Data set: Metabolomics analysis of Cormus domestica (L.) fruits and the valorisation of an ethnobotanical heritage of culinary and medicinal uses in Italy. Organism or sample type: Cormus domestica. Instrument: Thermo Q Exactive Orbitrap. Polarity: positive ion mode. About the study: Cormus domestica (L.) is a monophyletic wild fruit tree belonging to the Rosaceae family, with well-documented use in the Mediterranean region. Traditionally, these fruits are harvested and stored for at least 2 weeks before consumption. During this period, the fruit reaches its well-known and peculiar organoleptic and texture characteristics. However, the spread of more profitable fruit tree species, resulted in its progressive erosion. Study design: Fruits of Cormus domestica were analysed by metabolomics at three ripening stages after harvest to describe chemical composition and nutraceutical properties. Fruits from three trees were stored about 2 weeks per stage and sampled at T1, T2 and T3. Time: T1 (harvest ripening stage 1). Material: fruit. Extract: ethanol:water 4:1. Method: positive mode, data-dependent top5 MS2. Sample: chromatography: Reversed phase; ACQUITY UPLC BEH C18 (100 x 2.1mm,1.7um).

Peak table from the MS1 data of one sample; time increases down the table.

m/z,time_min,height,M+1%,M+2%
297.1673,6.49,1.4e6,-,-
387.1988,6.49,1.0e6,-,-
239.1621,6.49,9.8e5,-,-
367.1725,6.49,9.7e5,-,-
346.2629,6.49,9.3e5,-,-
215.1280,6.49,9.2e5,-,-
399.1989,6.49,6.6e5,-,-
359.1488,6.49,6.5e5,-,-
339.1780,6.49,5.7e5,-,-
227.1276,6.50,4.3e6,14,-
377.1805,6.50,4.2e6,-,-
153.1272,6.50,3.6e6,10,-
412.2175,6.50,3.3e6,-,-
359.1698,6.50,2.8e6,-,-
281.1722,6.50,1.9e6,-,-
231.0496,6.50,1.6e6,-,-
433.1370,6.50,1.3e6,-,-
439.1549,6.50,9.5e5,-,-
436.2174,6.50,8.7e5,-,-
291.1566,6.50,7.2e5,-,-
443.1890,6.50,6.1e5,-,-
327.1412,6.51,2.0e6,-,-
353.1932,6.51,1.1e6,-,-
283.1878,6.51,9.2e5,-,-
365.1570,6.51,7.7e5,-,-
125.9861,6.53,2.5e6,-,-
204.0558,6.53,2.3e6,18,-
126.9814,6.53,2.1e6,-,-
265.0229,6.53,1.8e6,-,-
90.9765,6.53,1.4e6,-,-
162.9914,6.53,1.2e6,-,-
351.1777,6.53,9.2e5,-,-
251.1626,6.53,5.5e5,-,-
153.0046,6.53,5.3e5,-,-
129.0521,6.54,4.6e6,-,-
140.0680,6.54,1.0e6,-,-
313.1621,6.54,9.8e5,-,-
267.1201,6.54,9.7e5,-,-
173.0781,6.54,9.4e5,-,-
293.1722,6.54,8.8e5,-,-
